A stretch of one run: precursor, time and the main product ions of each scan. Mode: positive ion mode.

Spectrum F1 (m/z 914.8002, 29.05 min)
353.3570 24 | 394.4513 21 | 550.4483 22 | 557.5427 28 | 587.7490 38 | 599.5258 160 | 600.2275 18 | 601.4313 548 | 602.6172 29 | 604.2351 13 | 611.4009 15 | 615.4290 538 | 616.5388 24 | 617.6072 365 | 626.5042 16 | 629.4182 58 | 631.6808 20 | 633.5019 15 | 658.5924 14 | 879.8094 65 | 896.7215 14 | 897.7554 1000

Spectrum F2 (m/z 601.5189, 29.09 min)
147.0155 99 | 149.0068 150 | 161.0694 132 | 163.0833 219 | 175.0503 181 | 177.0555 136 | 188.9865 102 | 203.1269 87 | 245.1170 287 | 247.1541 191 | 249.2070 89 | 263.1439 696 | 265.1964 716 | 301.1775 143 | 319.1986 1000 | 320.2258 147 | 321.2046 157 | 337.3155 218 | 339.2320 489 | 509.4475 121 | 527.4072 389 | 545.5122 202

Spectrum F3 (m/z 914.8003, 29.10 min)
263.1385 21 | 339.2812 41 | 352.9947 34 | 558.3657 24 | 573.5526 25 | 576.2858 40 | 587.6384 26 | 599.4960 250 | 601.4534 708 | 615.5314 611 | 616.6499 48 | 617.5474 616 | 619.5652 43 | 627.5952 23 | 629.6420 47 | 657.5341 24 | 658.3831 29 | 785.4988 25 | 868.6051 76 | 879.8164 82 | 896.8934 54 | 897.6298 1000

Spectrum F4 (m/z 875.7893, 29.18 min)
263.2490 14 | 313.2090 22 | 319.1983 10 | 339.2483 13 | 573.4712 18 | 574.5590 12 | 575.4551 675 | 576.5198 194 | 577.4614 493 | 578.4412 120 | 600.4202 29 | 601.4201 1000 | 602.4645 239 | 603.4979 74 | 604.4537 17 | 619.3915 16 | 839.6440 65 | 840.6294 32 | 857.5886 571 | 858.6660 195

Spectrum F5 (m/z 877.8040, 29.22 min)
313.1768 12 | 575.4199 97 | 576.4706 82 | 577.4239 1000 | 578.4572 250 | 579.4719 118 | 580.4909 22 | 595.4789 19 | 597.3856 76 | 599.4968 18 | 601.5138 24 | 602.4849 123 | 603.4433 708 | 604.4653 191 | 605.5587 24 | 621.4299 68 | 623.4288 14 | 841.5428 24 | 859.5786 265 | 860.6102 89

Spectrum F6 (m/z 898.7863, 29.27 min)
339.2818 14 | 575.6031 10 | 576.4043 23 | 577.4044 48 | 598.8099 62 | 599.4729 347 | 600.5536 37 | 601.4272 411 | 603.5021 48 | 624.4841 10 | 625.5247 19 | 863.5035 65 | 880.5297 66 | 881.6056 1000

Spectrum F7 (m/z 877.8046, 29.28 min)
575.4272 111 | 576.5175 112 | 577.4370 1000 | 578.4501 259 | 579.4762 127 | 580.5096 24 | 595.3697 17 | 597.4451 71 | 599.5298 11 | 601.4758 39 | 602.4860 130 | 603.4423 689 | 604.4703 155 | 605.4591 18 | 620.9664 14 | 621.4702 40 | 623.4018 14 | 841.5510 28 | 859.5917 268 | 860.6371 71

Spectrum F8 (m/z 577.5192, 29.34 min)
135.0070 124 | 136.9578 72 | 149.0227 149 | 150.9618 73 | 162.9830 96 | 165.0826 96 | 175.0441 44 | 221.0614 56 | 237.0986 56 | 239.0929 354 | 245.1438 47 | 247.1611 285 | 263.1601 88 | 264.1085 96 | 265.1932 1000 | 313.1844 247 | 314.1969 53 | 319.1958 112 | 320.2373 161 | 321.2162 203 | 502.4979 45 | 503.3973 147

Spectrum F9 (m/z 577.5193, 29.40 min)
134.9852 140 | 136.9835 69 | 149.0250 118 | 150.9495 83 | 160.9506 41 | 163.0346 82 | 165.0987 88 | 175.0397 46 | 177.0078 49 | 221.2579 60 | 239.0181 304 | 247.2733 269 | 263.1632 58 | 264.1725 101 | 265.1377 1000 | 313.1726 278 | 314.1409 49 | 319.1756 124 | 320.1947 152 | 321.2003 151 | 502.3781 47 | 503.4268 150

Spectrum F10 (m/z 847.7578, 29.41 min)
313.1060 48 | 547.3129 141 | 548.4440 174 | 549.4474 335 | 550.4390 408 | 551.3733 22 | 552.5588 22 | 573.4802 584 | 574.4498 1000 | 575.4668 408 | 576.4514 593 | 577.5026 37 | 578.4542 98 | 591.4893 23 | 601.4626 85 | 602.4396 207 | 603.7230 19 | 604.5200 51 | 812.7684 115 | 829.5148 81 | 830.5006 688 | 831.0408 22

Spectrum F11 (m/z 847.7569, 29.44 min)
263.2049 20 | 313.3709 41 | 547.4360 120 | 548.4434 259 | 549.4872 259 | 550.4435 450 | 551.4416 58 | 552.4405 75 | 573.3836 601 | 574.4389 1000 | 575.4350 432 | 576.4570 737 | 577.4634 32 | 578.4688 113 | 601.4904 89 | 602.4781 235 | 604.3282 37 | 812.5101 150 | 813.2059 24 | 828.9567 28 | 829.5870 50 | 830.5333 927

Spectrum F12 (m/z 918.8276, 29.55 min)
269.2970 45 | 311.3236 103 | 551.4986 46 | 573.5029 765 | 575.3827 146 | 577.6400 87 | 578.5665 51 | 597.5248 243 | 599.5594 279 | 603.5190 223 | 605.4332 66 | 617.4785 41 | 618.4399 46 | 619.4660 368 | 621.4704 219 | 623.3634 131 | 638.4753 48 | 645.4122 127 | 647.5231 80 | 872.0574 46 | 883.6571 111 | 901.7039 1000

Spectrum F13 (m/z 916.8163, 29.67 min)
573.2648 24 | 575.3757 87 | 576.5949 92 | 578.5593 52 | 589.3253 36 | 595.1410 23 | 601.4416 564 | 602.4732 116 | 603.5480 419 | 604.4152 30 | 613.4948 27 | 615.6538 86 | 616.6234 92 | 617.4650 1000 | 618.6177 84 | 619.4702 412 | 629.5484 113 | 660.5830 53 | 870.8779 96 | 881.7847 116 | 898.7928 100 | 899.6339 596

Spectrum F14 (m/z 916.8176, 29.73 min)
571.5864 64 | 575.3683 70 | 576.3254 152 | 576.8538 29 | 589.5095 172 | 601.4245 575 | 602.7795 83 | 603.6167 374 | 605.7556 33 | 615.6981 106 | 616.5164 149 | 617.4303 1000 | 618.6378 98 | 619.4879 453 | 631.5902 40 | 643.5463 74 | 645.5914 40 | 857.3675 40 | 870.7391 194 | 881.8307 111 | 898.7673 78 | 899.7149 912

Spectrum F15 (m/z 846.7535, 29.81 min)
263.1064 32 | 311.3416 10 | 313.2302 58 | 319.1959 14 | 475.4623 11 | 517.8262 21 | 535.4822 12 | 547.4080 246 | 549.3964 466 | 551.6038 13 | 555.5895 10 | 573.4423 1000 | 574.4152 19 | 575.4358 723 | 577.3954 70 | 601.4631 259 | 603.2283 14 | 663.7769 17 | 793.6416 22 | 811.7664 77 | 829.0205 54 | 829.5966 536

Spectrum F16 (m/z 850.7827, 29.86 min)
549.3748 26 | 550.4703 43 | 551.4895 337 | 552.4359 112 | 553.5158 38 | 575.4359 104 | 576.4786 321 | 577.4666 1000 | 578.4921 56 | 579.4049 43 | 832.5554 22 | 833.5443 75

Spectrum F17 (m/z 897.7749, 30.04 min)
259.2773 496 | 319.1687 216 | 541.7195 160 | 552.3611 70 | 555.5410 474 | 575.8047 93 | 576.7726 38 | 600.8025 200 | 640.3992 41 | 644.3657 80 | 880.0930 341 | 880.7731 1000

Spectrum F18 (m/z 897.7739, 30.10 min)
278.8159 66 | 300.1862 76 | 319.2252 31 | 337.2963 96 | 393.7349 63 | 413.2298 21 | 569.3195 23 | 576.6309 63 | 599.2511 118 | 600.3193 159 | 601.7172 209 | 602.6293 83 | 612.7213 125 | 615.9490 41 | 617.4705 50 | 640.6796 22 | 658.5908 65 | 879.1419 24 | 879.8716 40 | 880.5555 1000

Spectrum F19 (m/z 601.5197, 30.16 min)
146.9819 98 | 149.0282 207 | 161.0314 133 | 162.9826 264 | 175.1438 178 | 177.0687 144 | 189.0295 99 | 191.0828 95 | 203.0999 96 | 235.1346 97 | 245.1429 250 | 247.1562 203 | 263.1585 666 | 265.1747 754 | 319.2138 1000 | 320.2423 111 | 321.2102 192 | 337.2410 208 | 339.2267 435 | 509.4458 165 | 527.4036 368 | 545.3978 184

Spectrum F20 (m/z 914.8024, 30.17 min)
305.1313 15 | 337.1428 17 | 461.4983 14 | 550.5825 14 | 576.3625 55 | 577.8681 17 | 589.4006 13 | 599.5543 118 | 601.5220 519 | 615.5212 497 | 616.9104 14 | 617.5340 370 | 627.4573 17 | 629.7028 74 | 630.4113 18 | 634.3144 16 | 795.5222 42 | 868.6408 25 | 879.7064 100 | 895.7506 28 | 896.5615 53 | 897.6350 1000

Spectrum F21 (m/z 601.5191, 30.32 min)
149.0861 185 | 159.1034 97 | 160.9936 124 | 163.0279 184 | 175.0231 204 | 177.0800 123 | 189.0449 117 | 203.0498 89 | 245.1190 298 | 247.1271 205 | 249.1112 105 | 263.1436 639 | 265.1673 832 | 301.2531 105 | 319.1773 1000 | 320.2182 108 | 321.2365 158 | 337.2057 227 | 339.2312 446 | 509.3953 121 | 527.4347 346 | 545.4412 174

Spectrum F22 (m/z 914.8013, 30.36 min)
525.9598 32 | 549.3649 47 | 550.1305 33 | 566.4153 25 | 573.5878 23 | 591.8668 34 | 593.3231 54 | 599.5089 228 | 601.6088 517 | 603.3206 25 | 615.4507 708 | 616.5870 97 | 617.5303 622 | 629.4986 81 | 631.6094 108 | 643.7363 45 | 701.3163 26 | 879.4631 53 | 886.7163 58 | 896.5045 23 | 897.5908 1000 | 898.2270 21

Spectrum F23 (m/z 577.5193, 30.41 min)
134.9906 118 | 137.0007 58 | 148.9987 121 | 150.9668 78 | 163.0009 86 | 165.0503 66 | 177.0044 45 | 190.9789 37 | 239.0330 299 | 245.1170 53 | 247.1852 279 | 263.1652 84 | 264.1317 89 | 265.1663 1000 | 297.2145 36 | 313.2020 308 | 314.1537 68 | 319.1920 80 | 320.2312 157 | 321.3608 169 | 502.2580 48 | 503.4446 113

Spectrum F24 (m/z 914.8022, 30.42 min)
477.3282 28 | 511.2303 28 | 574.6779 20 | 576.4597 35 | 587.8996 60 | 597.4092 22 | 599.5368 130 | 601.5128 669 | 603.5690 59 | 615.4282 626 | 616.6799 24 | 617.4987 753 | 627.2105 57 | 627.7748 18 | 629.4887 80 | 630.5521 52 | 657.4949 24 | 813.8954 50 | 868.7691 27 | 879.7424 87 | 896.9984 51 | 897.5883 1000

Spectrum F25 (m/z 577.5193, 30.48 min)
134.9955 118 | 137.0314 62 | 149.0389 155 | 151.0168 79 | 163.1382 84 | 165.0265 72 | 177.0195 54 | 205.0684 39 | 221.0146 41 | 238.9969 290 | 246.1449 45 | 247.1536 283 | 263.1802 83 | 264.1612 81 | 265.1543 1000 | 313.2171 214 | 314.1558 51 | 319.1772 105 | 320.2070 129 | 321.2767 188 | 502.3688 57 | 503.3656 120

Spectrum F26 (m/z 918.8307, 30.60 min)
293.0735 102 | 311.3415 135 | 313.3168 97 | 485.2733 74 | 573.5625 724 | 575.5547 132 | 597.4855 230 | 599.3544 333 | 603.5672 376 | 605.6071 65 | 617.6042 163 | 618.5921 206 | 619.5987 471 | 621.5083 311 | 623.3475 128 | 645.4601 250 | 647.6114 141 | 648.2711 74 | 777.7739 46 | 883.5475 181 | 901.4661 1000 | 902.0220 224

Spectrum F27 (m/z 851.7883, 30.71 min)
549.4359 19 | 550.4966 21 | 551.4650 329 | 552.4492 76 | 553.4554 45 | 571.3935 15 | 575.4789 27 | 576.5022 120 | 577.4311 1000 | 578.4378 156 | 579.4683 26 | 595.3762 28 | 597.4160 26 | 833.4974 64 | 834.6867 11

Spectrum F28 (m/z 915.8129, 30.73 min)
463.1380 66 | 551.4121 40 | 574.8250 112 | 575.6392 207 | 599.5893 117 | 600.4561 74 | 601.4224 349 | 602.5021 278 | 615.5914 354 | 616.4665 557 | 617.5114 308 | 618.5880 497 | 633.0792 105 | 641.5907 34 | 647.3580 77 | 659.5844 41 | 796.5952 42 | 857.4124 48 | 869.4500 223 | 881.4546 28 | 897.6984 595 | 898.6838 1000

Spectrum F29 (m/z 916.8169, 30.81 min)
226.9091 19 | 329.1818 17 | 337.2294 25 | 575.4496 45 | 576.5994 94 | 591.6520 65 | 601.5964 760 | 603.6501 386 | 604.5521 57 | 615.6786 31 | 616.2842 50 | 617.5750 744 | 618.6364 17 | 619.5558 385 | 620.1337 25 | 631.5937 39 | 636.4984 28 | 643.4682 51 | 858.4150 38 | 881.7257 97 | 898.6746 101 | 899.6119 1000

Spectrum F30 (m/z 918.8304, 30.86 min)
309.2727 62 | 311.3217 119 | 337.3188 145 | 573.4843 1000 | 575.4616 201 | 577.4872 113 | 578.2791 146 | 597.2327 113 | 599.3516 229 | 603.5911 340 | 619.5084 816 | 620.5888 108 | 621.5123 552 | 623.5347 172 | 645.3929 84 | 647.5800 243 | 795.5827 127 | 803.5668 285 | 859.7722 161 | 872.5948 118 | 883.7443 247 | 901.7236 798

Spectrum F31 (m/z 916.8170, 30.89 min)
241.0909 24 | 264.1707 135 | 571.5625 130 | 575.4089 58 | 578.8182 28 | 599.6837 52 | 601.5627 588 | 602.2540 141 | 603.4378 413 | 615.3633 99 | 616.5437 139 | 617.4937 1000 | 618.0909 23 | 619.6516 390 | 659.4951 146 | 660.4153 62 | 870.5971 51 | 871.1818 34 | 881.2328 66 | 888.5637 149 | 899.6140 876 | 900.1818 31

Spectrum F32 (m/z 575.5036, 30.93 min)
134.9726 159 | 137.0236 86 | 147.0716 131 | 149.0026 182 | 160.9945 137 | 163.0289 210 | 165.0049 86 | 175.0303 179 | 177.0465 123 | 189.1673 124 | 219.2517 81 | 237.1986 173 | 239.0262 242 | 245.1571 292 | 263.1398 707 | 265.1547 201 | 301.1594 107 | 313.2115 500 | 319.1867 1000 | 339.2259 127 | 483.5263 81 | 501.4497 207

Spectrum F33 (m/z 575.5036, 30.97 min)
135.0091 158 | 144.9894 115 | 147.0334 108 | 149.0294 208 | 150.9921 93 | 161.0335 141 | 163.1315 196 | 175.0071 181 | 177.0567 120 | 189.1127 87 | 221.0437 82 | 237.1409 189 | 239.0558 262 | 245.1401 323 | 249.1889 83 | 263.1453 690 | 265.1230 187 | 301.2682 120 | 313.2089 496 | 319.2170 1000 | 339.2399 124 | 501.4258 296

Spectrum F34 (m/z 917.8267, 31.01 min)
551.4598 268 | 576.4075 59 | 577.4118 1000 | 601.4752 82 | 602.3721 131 | 603.6485 64 | 617.3462 180 | 618.5861 444 | 619.5447 43 | 620.6243 51 | 624.6870 39 | 630.7035 102 | 637.7562 105 | 644.5969 43 | 661.4420 178 | 781.6859 41 | 849.5001 121 | 858.6778 41 | 871.5695 497 | 882.5999 49 | 889.6973 50 | 900.7597 209

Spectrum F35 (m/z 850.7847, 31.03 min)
549.4282 25 | 550.4800 59 | 551.4429 375 | 552.4728 106 | 553.5831 44 | 575.4603 123 | 576.4762 297 | 577.3977 1000 | 578.4041 54 | 579.4271 35 | 604.5402 10 | 832.5316 19 | 833.4578 61

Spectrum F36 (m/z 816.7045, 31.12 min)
184.0687 1000 | 185.1575 107 | 519.5494 26 | 601.8083 26 | 663.3156 13 | 748.9224 81 | 770.6918 74 | 781.8251 45 | 793.0347 34 | 798.6055 458 | 799.5556 32

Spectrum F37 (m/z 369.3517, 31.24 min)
94.9518 205 | 109.0221 185 | 134.9710 662 | 146.9752 613 | 149.0015 346 | 161.0247 778 | 163.0743 198 | 175.0653 386 | 189.0753 501 | 203.1041 540 | 215.0960 421 | 217.1276 261 | 219.1009 216 | 229.0838 341 | 233.1397 714 | 243.1183 1000 | 245.0701 184 | 247.2650 242 | 257.1396 606 | 259.1287 554 | 273.2715 391 | 287.1462 642

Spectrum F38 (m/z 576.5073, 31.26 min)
135.0328 156 | 149.1210 208 | 163.0853 183 | 175.1728 163 | 177.0555 144 | 189.1095 139 | 237.2157 267 | 239.0785 294 | 245.2500 339 | 246.1709 331 | 263.1681 834 | 264.2357 520 | 313.3039 805 | 314.2917 509 | 319.2126 1000 | 320.1847 755 | 339.3056 212 | 340.2834 199 | 502.3994 422 | 516.8715 515 | 530.7580 161 | 559.2729 144

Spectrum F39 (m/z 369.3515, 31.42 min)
109.0830 201 | 135.0173 708 | 147.0013 591 | 149.0003 386 | 161.0447 743 | 175.1512 401 | 179.0100 158 | 189.0800 511 | 203.1183 611 | 205.2312 161 | 215.0993 434 | 217.0916 217 | 219.1191 244 | 229.1247 320 | 233.1411 736 | 243.1204 1000 | 247.1246 254 | 257.1115 546 | 259.1413 597 | 273.1667 422 | 287.1510 524 | 313.2753 199

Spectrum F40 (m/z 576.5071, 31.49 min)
134.9916 204 | 137.0866 139 | 149.0965 250 | 161.1273 193 | 163.1862 196 | 237.2529 249 | 239.1667 219 | 245.1080 232 | 263.1852 521 | 264.1139 305 | 265.2007 244 | 266.2346 138 | 313.3043 375 | 314.3260 364 | 319.2153 1000 | 320.2420 532 | 339.3562 158 | 340.3726 176 | 501.4700 169 | 502.4276 172 | 516.8640 456 | 529.8616 152

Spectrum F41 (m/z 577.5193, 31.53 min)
135.0710 117 | 137.1319 70 | 149.0946 133 | 151.0779 72 | 163.1224 82 | 165.0921 93 | 177.1553 45 | 221.1231 79 | 239.0531 386 | 247.1599 385 | 263.2117 49 | 264.0934 42 | 265.1650 1000 | 297.1977 45 | 303.2987 49 | 313.2178 381 | 314.3202 63 | 319.2621 62 | 320.1816 119 | 321.2259 220 | 503.4717 168 | 559.1277 44

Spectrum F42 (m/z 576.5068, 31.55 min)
135.0500 244 | 147.1227 164 | 149.1308 312 | 163.2115 300 | 175.1755 251 | 219.2348 148 | 237.2286 211 | 239.2168 250 | 245.2164 423 | 246.3119 166 | 263.1414 865 | 264.2430 351 | 265.1554 321 | 313.2487 818 | 314.2998 747 | 319.2152 1000 | 320.3288 846 | 339.2797 193 | 340.2620 164 | 502.5215 295 | 516.8365 455 | 529.8708 249

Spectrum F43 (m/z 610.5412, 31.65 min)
221.0551 51 | 263.1825 25 | 267.0523 68 | 281.1458 85 | 311.2657 66 | 313.1812 607 | 337.3326 257 | 339.3823 106 | 354.1481 17 | 354.9730 1000 | 356.0304 21 | 371.0536 55 | 449.3881 36 | 463.6821 30 | 480.8979 30 | 491.4184 43 | 563.8166 20 | 575.4440 461 | 576.8051 21 | 592.4956 50 | 593.3458 226 | 600.8180 16

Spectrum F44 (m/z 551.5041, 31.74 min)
137.0115 172 | 139.1101 38 | 151.0215 84 | 165.0765 92 | 221.0641 130 | 237.1422 40 | 239.0606 1000 | 248.1765 28 | 257.2521 42 | 267.3064 71 | 295.3196 22 | 297.3098 73 | 313.2574 73 | 372.9420 41 | 386.9401 141 | 454.8137 36 | 505.0370 114 | 520.9563 23 | 528.3885 106 | 532.9012 238 | 533.4722 123 | 534.1792 40

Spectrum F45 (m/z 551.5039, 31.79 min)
136.9983 154 | 139.0773 28 | 151.1387 139 | 165.1351 83 | 221.1734 145 | 238.0765 87 | 239.0716 1000 | 283.1528 35 | 297.3590 41 | 340.4184 19 | 386.9645 48 | 390.9555 24 | 400.8425 21 | 407.2667 28 | 490.9699 64 | 491.9524 42 | 505.0276 79 | 505.8647 30 | 515.3635 23 | 521.6545 38 | 527.9227 37 | 532.8636 98

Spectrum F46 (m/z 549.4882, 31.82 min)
135.0923 206 | 137.0353 153 | 139.0706 66 | 149.0852 216 | 151.1166 80 | 153.1332 66 | 163.0976 70 | 191.1235 67 | 211.2290 60 | 219.1826 293 | 237.2063 1000 | 239.1477 216 | 247.2183 77 | 265.1647 299 | 293.3232 66 | 313.2778 847 | 386.9745 235 | 481.0174 75 | 502.9985 147 | 530.8871 65 | 531.5481 193 | 540.3744 62

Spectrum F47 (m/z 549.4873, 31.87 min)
135.0636 326 | 137.0440 131 | 149.1120 334 | 151.0496 119 | 163.1181 149 | 211.1388 87 | 219.2650 332 | 237.1920 1000 | 239.2079 276 | 265.2910 322 | 285.2398 90 | 293.3555 127 | 311.3790 75 | 313.2982 719 | 386.9161 96 | 401.0571 98 | 460.9925 76 | 475.5392 222 | 480.8398 119 | 489.0627 85 | 502.9801 80 | 531.7031 281

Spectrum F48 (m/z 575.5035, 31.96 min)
135.0968 158 | 147.0961 97 | 149.1114 246 | 161.1037 120 | 163.0912 206 | 175.1375 133 | 189.0384 115 | 219.2354 107 | 221.1947 96 | 237.2182 189 | 239.1497 234 | 245.2391 289 | 247.2113 98 | 249.2425 86 | 263.1158 614 | 265.3310 206 | 301.1913 122 | 311.2821 84 | 313.2021 913 | 319.2220 1000 | 339.2543 211 | 501.5034 319

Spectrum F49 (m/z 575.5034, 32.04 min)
132.9215 80 | 135.0619 172 | 147.0550 93 | 149.1155 213 | 161.1235 129 | 163.0865 229 | 175.1761 189 | 177.1630 124 | 189.1335 77 | 219.2605 95 | 237.1698 165 | 239.1475 176 | 245.1935 282 | 263.2265 502 | 265.2077 215 | 301.3155 106 | 311.3168 84 | 313.2154 940 | 319.1778 1000 | 339.3160 173 | 483.5495 70 | 501.4410 222

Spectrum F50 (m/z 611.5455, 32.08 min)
266.9800 39 | 268.0855 31 | 281.0478 67 | 282.0877 36 | 312.2293 79 | 313.2328 398 | 314.3176 390 | 337.3159 241 | 338.2992 126 | 355.0107 700 | 355.9693 1000 | 372.0845 69 | 397.9640 53 | 448.9272 43 | 540.8321 34 | 542.6844 55 | 543.8393 43 | 564.8848 149 | 565.9904 46 | 576.5049 658 | 593.5388 123 | 594.4424 194

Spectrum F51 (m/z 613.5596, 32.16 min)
313.2905 1000 | 314.2223 441 | 339.2159 532 | 340.2254 578 | 341.3177 144 | 342.1748 106 | 355.0334 335 | 356.0100 283 | 357.1519 481 | 357.9956 844 | 446.3100 92 | 452.4317 127 | 466.3735 97 | 480.3235 54 | 544.8821 316 | 566.8626 110 | 578.4192 732 | 585.2321 55 | 594.9932 104 | 595.7527 595 | 596.4303 898 | 605.1395 70

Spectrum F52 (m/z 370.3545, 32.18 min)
134.9827 864 | 136.0637 351 | 146.9837 644 | 149.0927 395 | 161.0224 774 | 162.0317 337 | 175.1949 464 | 189.0625 590 | 203.0724 738 | 215.0848 545 | 229.0684 402 | 233.2498 585 | 234.1475 596 | 243.2192 1000 | 244.1118 891 | 257.2281 584 | 258.1502 456 | 259.1719 772 | 260.2424 549 | 274.2791 326 | 287.2424 550 | 288.3127 551

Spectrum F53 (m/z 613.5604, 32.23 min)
313.2672 654 | 314.1658 984 | 339.1413 334 | 340.3185 1000 | 342.1511 179 | 356.0959 357 | 357.0190 651 | 358.1592 374 | 446.7675 84 | 452.3633 144 | 485.6883 84 | 487.9979 78 | 530.6454 109 | 544.8443 167 | 545.8186 99 | 552.7394 82 | 567.2800 187 | 578.4902 843 | 590.4940 86 | 595.2576 534 | 595.9879 564 | 596.6157 454

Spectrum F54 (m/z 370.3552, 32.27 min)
134.9682 545 | 146.9929 604 | 149.0406 401 | 161.0090 789 | 162.0375 326 | 175.1490 337 | 189.0650 474 | 190.1659 320 | 203.1416 626 | 215.0712 560 | 233.1156 581 | 234.2416 531 | 243.0939 1000 | 244.1491 721 | 257.1299 550 | 258.2015 553 | 259.1547 397 | 260.2850 433 | 273.1863 412 | 274.2820 373 | 287.2277 436 | 288.1551 541

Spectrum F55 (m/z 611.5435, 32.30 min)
221.0880 56 | 222.1098 94 | 267.1382 42 | 281.0521 98 | 311.2275 103 | 312.2681 37 | 313.1515 332 | 314.2040 458 | 337.3085 188 | 338.3632 220 | 340.3069 140 | 355.0473 827 | 356.0879 1000 | 357.2348 65 | 372.0218 112 | 398.0568 84 | 450.3394 37 | 543.8867 79 | 564.8591 41 | 576.4937 676 | 593.5281 75 | 594.2670 338

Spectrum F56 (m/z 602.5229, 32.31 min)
149.1283 211 | 163.1053 228 | 175.1104 226 | 190.1968 251 | 193.1712 266 | 245.2265 349 | 263.2723 495 | 264.3002 370 | 265.1211 561 | 266.2775 610 | 302.2788 305 | 319.2450 667 | 320.2999 756 | 337.3703 304 | 339.3055 1000 | 340.4035 744 | 527.5549 314 | 528.5402 539 | 546.5043 285 | 555.7760 207 | 583.8962 194 | 584.5614 496

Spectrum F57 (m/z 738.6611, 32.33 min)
437.2782 13 | 439.3327 938 | 440.3062 48 | 441.2081 22 | 464.4061 25 | 465.3233 1000 | 466.2669 17 | 467.4199 88 | 493.3198 32 | 549.4990 55 | 577.3710 632 | 605.6279 10 | 703.4100 16 | 720.7382 19 | 721.4088 108

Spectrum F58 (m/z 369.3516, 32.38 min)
109.0734 204 | 135.0135 602 | 147.0107 557 | 149.0297 329 | 161.0607 700 | 163.0196 189 | 175.0592 379 | 189.0605 522 | 203.0919 541 | 215.0664 445 | 217.1102 223 | 219.0936 210 | 229.1052 336 | 233.1274 704 | 243.1359 1000 | 245.2372 172 | 247.1405 220 | 257.1273 561 | 259.2745 588 | 273.1758 384 | 285.2222 181 | 287.1774 579

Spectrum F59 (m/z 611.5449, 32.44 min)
222.0574 36 | 266.9859 74 | 282.1505 55 | 312.0885 54 | 313.3164 329 | 314.3210 426 | 337.2238 171 | 338.3307 299 | 355.0696 851 | 356.0739 1000 | 357.1498 40 | 372.1434 91 | 397.9134 37 | 464.4850 86 | 542.7341 44 | 565.9042 44 | 566.9183 36 | 576.4940 699 | 592.9647 71 | 593.6301 75 | 594.1791 235 | 594.7764 138

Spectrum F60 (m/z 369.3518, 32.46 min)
94.9896 185 | 108.9852 212 | 135.0185 720 | 147.0351 576 | 149.0116 292 | 161.0503 762 | 163.0287 213 | 175.0464 417 | 189.0496 524 | 203.0906 650 | 215.0939 440 | 217.0724 239 | 219.1094 212 | 229.1116 334 | 233.1212 806 | 243.1191 1000 | 245.1853 182 | 247.1118 258 | 257.1377 569 | 259.1911 541 | 273.1655 430 | 287.1782 583

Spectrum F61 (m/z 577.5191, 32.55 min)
135.1083 135 | 136.9905 47 | 149.0072 129 | 151.0879 92 | 153.0453 40 | 163.1388 67 | 165.1035 94 | 177.1744 49 | 221.2246 109 | 238.9922 310 | 247.1868 317 | 263.2178 75 | 264.0814 54 | 265.1716 1000 | 297.2663 51 | 313.1749 363 | 314.3924 50 | 319.2843 60 | 320.3237 83 | 321.2352 213 | 503.5446 179 | 559.2531 49

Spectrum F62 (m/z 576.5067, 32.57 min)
135.1199 169 | 137.0810 146 | 149.0614 156 | 161.1611 230 | 163.1484 298 | 175.1637 224 | 237.0582 267 | 239.1636 272 | 245.2150 250 | 246.2587 165 | 263.2432 640 | 264.2635 411 | 265.2156 246 | 266.2910 208 | 313.1930 1000 | 314.2447 727 | 319.2224 925 | 320.2901 726 | 339.3584 162 | 501.5043 167 | 502.4908 269 | 558.4615 152

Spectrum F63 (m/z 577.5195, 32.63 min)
135.0866 119 | 137.1127 74 | 149.0979 112 | 151.1740 56 | 163.0271 84 | 165.1691 80 | 177.0771 56 | 221.0745 121 | 239.0455 306 | 247.1685 325 | 264.2115 55 | 265.1991 1000 | 313.2102 368 | 314.2924 58 | 319.3637 54 | 320.2542 66 | 321.2785 167 | 354.9845 35 | 503.3571 185 | 521.3429 50 | 558.8155 32 | 559.6611 33

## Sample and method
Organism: Mus musculus
Instrument: LTQ-FT Thermo Scientific
Preparation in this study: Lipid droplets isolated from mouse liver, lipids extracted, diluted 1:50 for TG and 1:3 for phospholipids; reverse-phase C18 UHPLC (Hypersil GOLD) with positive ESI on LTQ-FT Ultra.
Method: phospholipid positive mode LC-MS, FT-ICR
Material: hepatocyte lipid droplets
Treatment: fasted, normal chow diet
Genotype: wild type
Data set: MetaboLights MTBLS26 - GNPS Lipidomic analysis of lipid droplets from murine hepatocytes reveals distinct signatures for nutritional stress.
